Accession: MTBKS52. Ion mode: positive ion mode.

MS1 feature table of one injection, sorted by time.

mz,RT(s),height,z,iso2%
137.966,919,2.0e1,-,-
417.216,919,1.8e1,-,-
564.508,919,5.4e1,-,-
580.545,919,5.4e1,-,-
559.089,919,4.7e1,-,-
510.466,919,4.6e1,-,-
142.990,919,4.2e1,-,-
103.964,919,2.0e1,-,-
554.410,919,2.0e1,-,-
634.568,920,4.4e1,-,-
828.479,920,4.2e1,-,-
593.540,920,3.1e1,-,-
511.466,920,3.1e1,-,-
600.371,920,3.0e1,-,-
158.961,920,2.3e1,-,-
117.962,920,2.1e1,-,-
663.618,920,1.7e1,-,-
520.459,920,4.1e1,-,-
648.597,920,3.6e1,-,-
572.483,920,2.7e1,-,-
579.531,920,2.7e1,-,-
100.964,920,2.7e1,-,-
589.510,920,2.3e1,-,-
492.440,920,2.0e1,-,-
427.278,921,7.5e1,-,-
548.488,921,4.5e1,-,-
512.481,921,3.5e1,-,-
245.871,921,3.2e1,-,-
270.271,921,3.0e1,-,-
494.442,921,2.9e1,-,-
515.327,921,2.7e1,-,-
628.531,921,2.3e1,-,-
561.486,921,2.2e1,-,-
670.586,921,1.8e1,-,-
625.599,921,1.8e1,-,-
338.323,921,1.7e1,-,-
564.518,921,5.6e1,-,-
596.574,921,4.5e1,-,-
101.014,921,3.5e1,-,-
245.876,921,3.4e1,-,-
559.343,921,2.3e1,-,-
620.583,922,3.9e1,-,-
614.512,922,2.6e1,-,-
575.485,922,2.2e1,-,-
482.444,922,1.9e1,-,-
548.478,922,5.2e1,-,-
676.629,922,3.2e1,-,-
700.609,922,2.4e1,-,-
704.650,922,1.8e1,-,-
494.790,922,1.3e1,-,-
510.470,923,5.2e1,-,-
634.590,923,4.2e1,-,-
652.620,923,3.2e1,-,-
565.512,923,3.0e1,-,-
927.171,923,2.0e1,-,-
509.455,923,1.7e1,-,-
186.977,923,5.8e1,-,-
383.254,923,4.3e1,-,-
505.228,923,3.7e1,-,-
618.555,923,3.7e1,-,-
574.496,924,4.2e1,-,-
658.583,924,2.9e1,-,-
612.508,924,1.9e1,-,-
493.423,924,1.5e1,-,-
258.894,924,1.4e1,-,-
622.575,924,4.3e1,-,-
556.544,924,2.0e1,-,-
691.631,924,1.7e1,-,-
102.134,924,1.5e1,-,-
594.562,925,4.9e1,-,-
604.532,925,4.7e1,-,-
648.583,925,3.7e1,-,-
317.274,925,3.1e1,-,-
520.449,925,3.0e1,-,-
583.556,925,1.6e1,-,-
124.969,925,1.5e1,-,-
452.396,925,1.5e1,-,-
671.576,925,1.4e1,-,-
656.583,925,1.4e1,-,-
243.879,925,5.5e1,-,-
496.455,925,4.0e1,-,-
506.432,925,2.8e1,-,-
335.301,925,2.4e1,-,-
154.971,925,2.0e1,-,-
633.560,925,1.7e1,-,-
215.123,925,1.6e1,-,-
733.395,926,5.3e1,1,-
650.614,926,5.1e1,1,-
115.970,926,4.6e1,-,-
630.547,926,3.4e1,-,-
593.541,926,3.1e1,-,-
547.476,926,2.8e1,-,-
686.609,926,2.3e1,1,-
597.587,926,2.0e1,-,-
533.447,926,1.5e1,-,-
136.029,926,1.5e1,-,-
553.518,926,3.0e1,-,-
313.890,926,2.6e1,-,-
715.145,926,2.3e1,1,-
600.379,926,1.7e1,-,-
646.580,927,4.2e1,-,-
759.512,927,1.8e1,-,-
728.655,927,1.3e1,-,-
522.476,927,5.3e1,-,-
624.587,927,4.0e1,-,-
520.457,927,3.7e1,-,-
453.772,927,2.5e1,-,-
528.515,927,2.1e1,-,-
369.289,927,2.1e1,-,-
603.534,927,1.7e1,-,-
564.500,928,7.0e1,1,-
145.961,928,4.6e1,-,-
610.586,928,4.5e1,-,-
563.497,928,3.2e1,-,-
672.601,928,2.2e1,-,-
592.536,928,5.6e1,-,-
590.531,928,5.5e1,-,-
539.499,928,4.3e1,-,-
600.504,928,3.3e1,-,-
724.408,928,2.8e1,-,-
589.503,928,2.7e1,-,-
731.370,928,2.2e1,-,-
182.966,929,7.5e1,-,-
540.511,929,5.2e1,-,-
604.541,929,5.1e1,-,-
596.563,929,5.0e1,-,-
572.495,929,2.4e1,-,-
702.641,929,2.0e1,-,-
624.601,930,4.2e1,-,-
511.470,930,2.8e1,-,-
678.633,930,2.7e1,-,-
576.512,930,6.6e1,-,-
588.516,930,5.2e1,-,-
568.540,930,4.9e1,-,-
510.479,930,4.5e1,-,-
582.552,930,4.4e1,-,-
525.491,930,2.9e1,-,-
495.273,930,2.6e1,-,-
635.586,930,2.4e1,-,-
734.390,930,2.4e1,-,-
535.469,930,2.1e1,-,-
100.964,930,1.7e1,-,-
167.987,930,1.5e1,-,-
608.577,931,5.6e1,-,-
423.290,931,5.3e1,-,-
470.447,931,2.0e1,-,-
538.499,931,7.3e1,-,-
574.491,931,4.5e1,-,-
529.222,931,1.5e1,-,-
548.489,932,5.5e1,-,-
632.567,932,4.6e1,-,-
618.551,932,4.6e1,-,-
508.453,932,4.2e1,-,-
223.987,932,3.9e1,-,-
508.241,932,1.8e1,-,-
103.960,932,1.4e1,-,-
602.513,932,3.7e1,-,-
586.496,932,3.5e1,-,-
553.508,932,2.8e1,-,-
621.587,932,2.8e1,-,-
453.765,932,2.6e1,-,-
649.593,932,2.2e1,-,-
702.631,932,1.7e1,-,-
317.276,932,1.5e1,-,-
536.485,933,5.9e1,-,-
554.526,933,5.6e1,1,-
636.596,933,5.2e1,-,-
622.583,933,6.1e1,-,-
608.568,933,5.9e1,-,-
534.472,933,4.9e1,-,-
660.606,933,3.9e1,-,-
638.612,933,3.6e1,-,-
146.982,933,3.2e1,-,-
518.437,933,2.7e1,-,-
688.623,933,2.6e1,-,-
594.553,934,6.3e1,-,-
661.620,934,2.1e1,-,-
647.588,934,2.0e1,-,-
616.542,934,3.9e1,-,-
537.486,934,3.3e1,-,-
619.558,934,2.7e1,-,-
637.592,934,2.6e1,-,-
484.455,934,2.5e1,-,-
301.138,934,1.8e1,-,-
593.549,935,4.3e1,-,-
565.518,935,3.6e1,-,-
114.018,935,2.4e1,-,-
670.570,935,2.0e1,-,-
522.469,935,5.7e1,-,-
782.509,935,4.1e1,-,-
145.961,935,3.5e1,-,-
165.993,935,3.2e1,-,-
101.015,935,2.1e1,-,-
927.179,935,2.1e1,-,-
716.629,935,2.0e1,-,-
682.577,935,1.7e1,-,-
520.464,936,3.3e1,-,-
628.534,936,3.1e1,-,-
500.489,936,1.9e1,-,-
117.963,936,1.6e1,-,-
